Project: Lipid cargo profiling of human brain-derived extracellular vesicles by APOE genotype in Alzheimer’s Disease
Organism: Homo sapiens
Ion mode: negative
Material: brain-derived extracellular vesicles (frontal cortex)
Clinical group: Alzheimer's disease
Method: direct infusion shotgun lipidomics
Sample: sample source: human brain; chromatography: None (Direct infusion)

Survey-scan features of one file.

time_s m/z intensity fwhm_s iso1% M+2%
29 752.560 1.2e5 18 - -
29 556.305 9.5e4 57 - -
29 715.003 9.5e4 23 - -
29 817.504 8.9e4 12 - -
29 781.538 8.7e4 35 - -
29 874.609 8.5e4 19 - -
29 581.249 7.6e4 25 - -
29 877.509 6.8e4 12 - -
29 727.529 6.8e4 19 - -
29 772.522 1.4e5 32 - -
29 819.553 1.2e5 30 - -
29 851.528 1.1e5 135 - -
29 599.529 9.6e4 25 - -
29 703.520 8.8e4 13 - -
29 795.572 7.7e4 5 - -
29 865.503 6.8e4 3 - -
30 599.320 8.5e4 8 - -
30 692.943 7.8e4 3 - -
30 915.644 7.6e4 13 - -
30 736.405 7.4e4 18 - -
31 865.656 1.8e5 19 - -
31 902.606 1.3e5 11 - -
31 851.659 1.0e5 24 - -
31 796.600 9.0e4 31 - -
31 762.507 8.9e4 16 - -
31 735.521 7.6e4 3 - -
31 585.435 7.0e4 9 - -
31 754.516 6.8e4 5 - -
32 699.479 1.1e5 9 - -
32 935.669 7.4e4 6 - -
32 855.524 6.9e4 3 - -
33 930.536 7.9e4 36 - -
33 842.518 7.3e4 3 - -
33 892.534 1.5e5 36 - -
33 807.538 1.3e5 15 - -
33 898.545 1.1e5 119 - -
33 609.950 9.5e4 13 - -
33 567.409 7.8e4 21 - -
33 660.554 7.4e4 9 - -
33 728.525 7.3e4 9 - -
